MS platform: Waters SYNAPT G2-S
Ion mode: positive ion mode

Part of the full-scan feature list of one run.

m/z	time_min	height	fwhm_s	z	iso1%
319.127	2.20	1.6e4	3	-	-
239.139	2.20	1.2e4	5	-	-
438.238	2.20	1.0e4	3	-	-
192.102	2.20	9.3e3	3	-	-
316.212	2.20	8.6e3	7	-	-
216.123	2.22	2.2e4	4	1	15
238.105	2.22	1.0e4	7	-	-
194.190	2.22	8.8e3	7	-	-
121.028	2.29	1.2e4	3	-	-
266.139	2.29	1.0e4	4	-	-
130.065	2.31	2.0e5	4	-	-
182.129	2.32	9.3e4	4	1	8
257.081	2.34	2.0e5	3	1	13
433.112	2.34	1.9e4	3	1	22
455.094	2.34	1.6e4	3	-	-
226.144	2.41	2.5e4	3	-	-
447.092	2.43	3.5e5	4	1	18
271.060	2.43	1.8e5	4	1	12
477.102	2.45	3.8e4	4	1	23
301.071	2.45	1.5e4	4	-	-
503.118	2.47	5.6e4	7	-	-
255.065	2.47	1.7e4	6	1	15
226.155	2.47	1.3e4	3	-	-
316.212	2.49	2.2e4	4	-	-
234.149	2.51	1.5e4	3	-	-
273.076	2.54	4.4e5	4	1	12
449.108	2.54	2.2e5	4	1	19
230.139	2.54	2.5e4	4	1	12
471.089	2.54	1.1e4	4	1	21
897.209	2.54	9.1e3	6	-	-
107.049	2.54	8.3e3	4	-	-
316.212	2.56	2.7e4	3	1	17
270.079	2.59	1.2e4	12	1	16
190.123	2.59	9.5e3	12	-	-
202.123	2.61	1.3e4	4	-	-
239.139	2.66	4.8e4	4	1	11
134.097	2.66	2.7e4	4	1	8
305.111	2.66	1.5e4	4	-	-
197.129	2.66	1.3e4	3	1	10
271.060	2.68	9.0e4	5	1	14
226.144	2.68	1.0e4	6	1	16
239.139	2.74	4.1e4	5	1	15
289.116	2.74	2.4e4	3	-	-
252.160	2.74	1.6e4	5	-	-
191.118	2.74	1.4e4	5	-	-
162.092	2.74	1.1e4	5	-	-
230.079	2.77	1.7e4	4	-	-
105.070	2.77	1.4e4	4	-	-
133.065	2.77	1.1e4	4	-	-
208.097	2.77	9.2e3	4	-	-
220.064	2.79	4.2e4	5	1	8
267.136	2.79	2.3e4	8	1	18
145.991	2.79	1.1e4	6	1	4
170.118	2.83	9.8e3	4	-	-
309.145	2.88	3.9e4	4	1	15
177.164	2.89	5.2e4	4	1	14
411.199	2.89	2.9e4	5	1	19
271.060	2.89	2.6e4	4	1	16
121.101	2.89	8.3e3	4	1	11
273.076	2.93	2.3e5	4	1	12
471.089	2.93	1.7e4	4	1	23
466.134	2.93	1.3e4	4	-	-
449.107	2.93	1.2e4	4	-	-
146.060	2.95	1.3e4	5	-	-
118.065	2.95	1.2e4	5	-	-
186.112	2.99	1.5e4	5	-	-
416.264	3.04	2.4e4	4	1	22
436.160	3.06	7.8e4	4	1	19
243.102	3.06	5.8e4	4	1	12
441.115	3.06	3.1e4	4	1	20
383.112	3.06	1.7e4	4	1	18
131.049	3.08	2.5e5	4	1	8
103.054	3.08	1.3e5	4	1	6
228.063	3.08	3.0e4	4	1	10
654.175	3.08	2.0e4	4	1	32
206.081	3.08	1.5e4	4	1	11
118.065	3.08	1.2e4	4	-	-
449.103	3.09	1.6e4	5	1	22
273.075	3.11	9.1e3	4	1	14
297.144	3.13	1.2e5	4	1	12
255.134	3.13	1.6e4	4	-	-
192.102	3.13	1.6e4	4	-	-
319.126	3.13	1.4e4	5	-	-
237.123	3.13	9.0e3	4	-	-
243.102	3.16	1.2e5	5	1	12
383.112	3.16	8.8e4	4	1	18
436.159	3.16	7.7e4	5	1	20
441.115	3.16	3.2e4	5	1	18
308.104	3.16	2.9e4	4	-	-
419.133	3.16	2.4e4	5	1	25
123.044	3.16	2.2e4	5	1	6
309.110	3.16	1.2e4	5	1	17
107.049	3.16	1.2e4	5	-	-
457.086	3.16	1.2e4	5	1	15
267.101	3.16	1.0e4	5	1	17
365.102	3.16	9.6e3	4	1	21
133.065	3.16	8.9e3	5	-	-
372.238	3.20	1.8e4	4	1	19
238.144	3.21	8.5e3	5	-	-
278.136	3.21	8.1e3	5	-	-
507.112	3.29	8.2e3	4	-	-
239.139	3.35	2.7e4	4	1	13
134.096	3.35	1.4e4	4	-	-
255.065	3.47	3.8e4	17	1	15
216.139	3.48	8.2e4	5	1	12
150.092	3.48	2.8e4	5	1	9
201.115	3.48	1.6e4	5	1	15
245.096	3.53	1.0e5	5	1	8
519.113	3.55	3.6e4	5	1	24
271.060	3.55	8.6e3	5	1	19
175.148	3.56	2.4e4	4	1	12
409.183	3.56	1.9e4	4	1	19
281.150	3.70	1.5e4	4	-	-
303.132	3.70	1.2e4	5	1	17
270.170	3.73	1.5e5	4	1	12
252.160	3.73	1.1e5	4	1	20
292.152	3.73	4.2e4	4	1	13
177.128	3.73	2.6e4	4	1	11
135.117	3.73	8.6e3	4	-	-
149.133	3.73	8.3e3	4	1	14
299.055	3.75	8.8e3	5	1	17
234.149	3.80	3.8e4	5	1	11
397.183	4.04	2.3e4	5	1	18
195.138	4.04	1.9e4	5	1	12
299.055	4.42	1.1e4	5	1	19
255.065	4.49	4.3e4	5	1	13
269.081	4.69	1.1e4	5	1	17
445.112	4.71	2.5e4	5	1	21
374.253	4.83	2.0e4	6	1	18
251.162	5.33	5.1e4	4	1	12
323.058	5.41	1.0e4	12	1	15
489.102	5.44	4.2e4	4	-	-
313.071	5.44	1.9e4	3	-	-
298.201	5.46	1.4e4	4	-	-
705.381	5.50	6.0e4	6	1	33
374.253	5.51	3.3e4	5	1	18
271.060	5.70	2.2e4	13	1	14
244.155	5.71	1.3e4	3	1	17
344.152	5.75	8.9e3	6	-	-
398.253	5.76	3.3e4	4	-	-
351.017	5.78	1.0e4	9	1	14
410.180	5.82	7.9e4	3	-	-
1097.665	5.83	1.3e5	4	-	-
1097.724	5.83	1.2e5	4	-	-
1166.270	5.83	1.2e5	4	-	-
1166.207	5.83	1.2e5	4	-	-
1097.783	5.83	1.2e5	4	-	-
1166.332	5.83	1.2e5	4	-	-
1097.842	5.83	1.1e5	6	-	-
1097.607	5.83	1.1e5	4	-	-
1036.795	5.83	1.1e5	4	-	-
1166.394	5.83	1.0e5	4	-	-
1036.740	5.83	1.0e5	4	-	-
1166.144	5.83	1.0e5	4	-	-
1097.547	5.83	9.2e4	4	-	-
1036.684	5.83	8.9e4	5	-	-
1097.901	5.83	8.7e4	4	1	8
1166.082	5.83	8.3e4	5	1	7
1036.628	5.83	8.1e4	4	-	-
1036.963	5.83	7.4e4	4	-	-
1097.960	5.83	7.0e4	4	-	-
1097.489	5.83	6.9e4	4	-	-
1166.020	5.83	6.4e4	4	2	109
982.332	5.83	6.0e4	5	-	-
982.227	5.83	5.9e4	4	-	-
982.279	5.83	5.9e4	5	-	-
1098.020	5.83	5.7e4	6	-	-
982.384	5.83	5.6e4	4	-	-
982.438	5.83	5.4e4	5	-	-
1036.572	5.83	5.3e4	4	3	167
1166.583	5.83	5.1e4	4	1	10
1037.018	5.83	5.1e4	5	-	-
1097.430	5.83	5.0e4	4	-	-
982.174	5.83	4.8e4	5	-	-
1165.957	5.83	4.6e4	4	2	181
1037.074	5.83	4.5e4	5	-	-
982.121	5.83	4.4e4	6	-	-
1166.645	5.83	4.2e4	4	-	-
1036.517	5.83	4.0e4	4	3	244
1098.077	5.83	4.0e4	4	-	-
982.068	5.83	3.6e4	5	-	-
982.490	5.83	3.5e4	5	-	-
1037.129	5.83	3.3e4	5	-	-
933.215	5.83	3.1e4	5	-	-
1166.706	5.83	2.9e4	6	-	-
933.266	5.83	2.8e4	8	-	-
1097.371	5.83	2.8e4	5	-	-
933.165	5.83	2.8e4	7	-	-
933.116	5.83	2.8e4	5	-	-
1098.136	5.83	2.7e4	5	-	-
982.545	5.83	2.6e4	5	-	-
1165.895	5.83	2.6e4	6	1	32
1036.462	5.83	2.6e4	4	-	-
982.597	5.83	2.2e4	6	-	-
933.317	5.83	2.2e4	5	-	-
933.066	5.83	2.0e4	5	-	-
1097.311	5.83	1.7e4	5	-	-
1036.407	5.83	1.7e4	5	-	-
1099.961	5.83	1.7e4	5	-	-
933.416	5.83	1.7e4	5	-	-
981.963	5.83	1.7e4	6	-	-
1098.252	5.83	1.6e4	9	-	-
1166.772	5.83	1.6e4	5	-	-
933.014	5.83	1.6e4	5	2	64
982.647	5.83	1.5e4	6	-	-
981.914	5.83	1.3e4	4	-	-
1056.241	5.83	1.2e4	5	-	-
888.824	5.83	1.1e4	5	-	-
1103.546	5.83	8.2e3	5	-	-
982.016	5.85	2.3e4	5	-	-
933.364	5.85	2.1e4	5	-	-
1168.830	5.85	1.7e4	9	-	-
1100.019	5.85	1.6e4	6	-	-
1168.704	5.85	1.5e4	9	-	-
1168.645	5.85	1.4e4	9	-	-
1168.517	5.85	1.3e4	6	-	-
1038.904	5.85	1.3e4	6	3	264
982.700	5.85	1.2e4	9	-	-
1099.840	5.85	1.2e4	8	-	-
888.776	5.85	1.2e4	5	-	-
1100.075	5.85	1.1e4	9	-	-
932.965	5.85	1.1e4	8	2	119
888.921	5.85	1.1e4	5	-	-
1038.683	5.85	1.1e4	8	3	118
888.872	5.85	1.0e4	5	-	-
1038.627	5.85	9.7e3	9	2	187
1165.766	5.85	9.3e3	5	-	-
888.970	5.85	8.5e3	4	-	-
982.803	5.85	8.4e3	8	-	-
1107.488	5.85	8.3e3	8	-	-
1170.207	5.87	1.1e5	8	-	-
1101.312	5.87	1.0e5	8	-	-
1170.144	5.87	9.8e4	9	-	-
985.543	5.87	7.9e4	7	-	-
1101.195	5.87	6.1e4	8	1	21
985.437	5.87	5.6e4	7	-	-
1101.136	5.87	4.8e4	8	-	-
1100.193	5.87	1.9e4	8	-	-
984.436	5.87	1.3e4	7	-	-
984.228	5.87	9.0e3	8	-	-
1101.490	5.88	1.2e5	8	1	5
1101.430	5.88	1.2e5	8	-	-
1040.296	5.88	1.1e5	8	-	-
1101.371	5.88	1.1e5	8	-	-
1040.240	5.88	1.1e5	8	-	-
1101.548	5.88	1.0e5	9	-	-
1170.268	5.88	1.0e5	13	-	-
1170.332	5.88	1.0e5	11	-	-
1101.607	5.88	9.6e4	9	-	-
985.755	5.88	8.7e4	11	-	-
1100.545	5.88	8.4e4	8	-	-
1101.254	5.88	8.3e4	8	1	11
985.595	5.88	8.1e4	9	-	-
1040.573	5.88	7.6e4	11	-	-
985.648	5.88	7.3e4	7	-	-
985.700	5.88	7.0e4	8	-	-
985.490	5.88	6.6e4	7	-	-
985.805	5.88	5.7e4	8	-	-
1169.142	5.88	5.2e4	12	2	74
1039.349	5.88	5.0e4	9	3	108
984.857	5.88	5.0e4	7	1	92
936.416	5.88	4.2e4	7	-	-
936.366	5.88	4.2e4	8	-	-
985.385	5.88	4.2e4	7	1	13
936.466	5.88	3.8e4	7	-	-
1169.893	5.88	3.7e4	9	1	46
984.699	5.88	3.7e4	7	-	-
1101.017	5.88	3.6e4	12	1	66
984.645	5.88	3.5e4	8	-	-
936.515	5.88	3.4e4	7	-	-
985.332	5.88	3.3e4	7	-	-
1101.076	5.88	3.2e4	8	1	62
1169.831	5.88	3.2e4	8	1	63
1169.018	5.88	3.2e4	9	2	146
936.566	5.88	3.0e4	8	-	-
985.068	5.88	3.0e4	7	1	54
985.123	5.88	2.9e4	12	1	55
984.594	5.88	2.9e4	8	-	-
1168.955	5.88	2.5e4	10	-	-
1100.253	5.88	2.5e4	9	-	-
985.278	5.88	2.4e4	8	-	-
935.564	5.88	2.4e4	7	-	-
935.614	5.88	2.2e4	7	2	72
935.813	5.88	2.2e4	7	2	181
935.663	5.88	2.2e4	8	2	122
935.462	5.88	2.1e4	9	-	-
891.823	5.88	2.1e4	4	-	-
935.763	5.88	2.0e4	8	2	169
984.542	5.88	2.0e4	8	-	-
935.513	5.88	1.9e4	9	-	-
891.872	5.88	1.8e4	6	-	-
985.224	5.88	1.8e4	8	1	54
985.172	5.88	1.7e4	7	-	-
935.415	5.88	1.7e4	7	2	60
891.778	5.88	1.6e4	6	-	-
984.489	5.88	1.5e4	5	-	-
891.965	5.88	1.4e4	4	-	-
936.065	5.88	1.2e4	7	-	-
891.108	5.88	1.0e4	8	1	68
1038.458	5.88	1.0e4	6	3	140
935.365	5.88	9.5e3	8	-	-
936.015	5.88	9.2e3	6	-	-
1099.601	5.88	8.7e3	8	-	-
891.012	5.88	8.4e3	6	-	-
892.157	5.88	8.0e3	5	-	-
1101.664	5.90	1.0e5	13	-	-
1100.487	5.90	7.8e4	8	-	-
1100.606	5.90	7.7e4	12	-	-
1101.724	5.90	7.5e4	13	-	-
1169.205	5.90	7.3e4	8	-	-
1169.269	5.90	7.0e4	12	-	-
1101.782	5.90	6.9e4	12	-	-
1100.662	5.90	6.9e4	12	-	-
1039.404	5.90	6.8e4	9	-	-
1039.460	5.90	6.7e4	7	-	-
1169.393	5.90	6.2e4	11	-	-
1100.429	5.90	6.2e4	7	-	-
1100.723	5.90	6.1e4	8	-	-
1169.330	5.90	6.1e4	8	-	-
1169.455	5.90	6.0e4	8	2	106
1100.781	5.90	5.9e4	8	-	-
1040.629	5.90	5.7e4	8	-	-
1100.370	5.90	5.3e4	8	-	-
984.804	5.90	4.7e4	7	-	-
985.911	5.90	4.5e4	13	-	-
1169.079	5.90	4.4e4	13	2	98
1100.841	5.90	4.4e4	12	-	-
984.910	5.90	4.3e4	12	-	-
984.751	5.90	4.3e4	7	-	-
1039.738	5.90	4.1e4	7	3	148
984.962	5.90	4.1e4	7	1	77
1100.311	5.90	4.0e4	14	-	-
1100.900	5.90	4.0e4	7	-	-
1039.794	5.90	3.5e4	7	3	246
985.014	5.90	3.3e4	7	1	68
1100.959	5.90	3.1e4	7	1	102
1169.768	5.90	2.6e4	9	-	-
1039.183	5.90	2.5e4	8	3	258
935.713	5.90	2.1e4	8	2	142
1038.961	5.90	1.5e4	9	3	301
1099.425	5.90	1.3e4	5	-	-
1040.962	5.90	1.2e4	8	-	-
892.014	5.90	1.2e4	7	-	-
935.962	5.90	1.2e4	6	-	-
984.384	5.90	1.1e4	7	-	-
1176.517	5.90	8.3e3	10	-	-
1099.010	5.90	8.3e3	6	-	-
936.862	5.90	8.1e3	5	-	-
1170.583	5.92	6.0e4	12	-	-
1101.843	5.92	5.1e4	12	-	-
1170.643	5.92	4.9e4	12	-	-
1101.901	5.92	4.5e4	8	-	-
1170.769	5.92	3.2e4	12	-	-
1102.136	5.92	1.6e4	7	-	-
1037.063	6.00	8.3e4	5	-	-
1168.881	6.00	4.2e4	5	-	-
1107.726	6.00	3.2e4	8	-	-
1040.906	6.00	2.8e4	10	-	-
1098.546	6.00	2.3e4	8	-	-
1166.826	6.00	2.3e4	3	-	-
1045.745	6.00	2.2e4	4	1	67
1102.316	6.00	2.0e4	9	-	-
1176.210	6.00	1.8e4	3	-	-
1168.132	6.00	1.8e4	6	-	-
981.856	6.00	1.4e4	14	-	-
1098.314	6.00	1.3e4	14	-	-
1167.279	6.00	1.3e4	12	-	-
1170.396	6.02	1.1e5	13	-	-
1166.105	6.02	5.2e4	6	-	-
1100.518	6.02	4.9e4	6	-	-
1167.018	6.02	2.7e4	5	-	-
1181.461	6.02	1.8e4	9	-	-
1107.188	6.02	1.4e4	7	-	-
1099.664	6.02	1.3e4	15	-	-
1107.137	6.02	1.3e4	12	-	-
1168.605	6.02	1.1e4	8	-	-
1181.595	6.03	5.3e4	10	-	-
1169.698	6.03	5.3e4	8	1	84
1100.139	6.03	3.0e4	8	-	-
1107.313	6.03	1.2e4	7	-	-
1112.135	6.07	6.4e4	5	-	-
1112.194	6.07	4.4e4	5	-	-
1050.676	6.07	3.2e4	5	-	-
1112.560	6.07	3.2e4	4	-	-
1098.128	6.07	2.4e4	7	-	-
985.436	6.07	9.2e3	6	-	-
1182.101	6.10	3.9e4	7	-	-
1166.332	6.10	1.7e4	8	-	-
1100.236	6.10	1.5e4	8	-	-
1040.792	6.10	1.4e4	4	-	-
984.639	6.12	3.4e4	10	-	-
1040.688	6.12	2.2e4	6	-	-
1170.518	6.12	2.0e4	8	-	-
1181.958	6.12	2.0e4	13	-	-
1036.572	6.12	1.2e4	7	-	-
1170.135	6.14	5.2e4	6	-	-
1097.601	6.14	2.6e4	9	-	-
1177.382	6.14	1.6e4	7	-	-
1101.782	6.17	3.7e4	4	-	-
1101.302	6.17	2.9e4	11	-	-
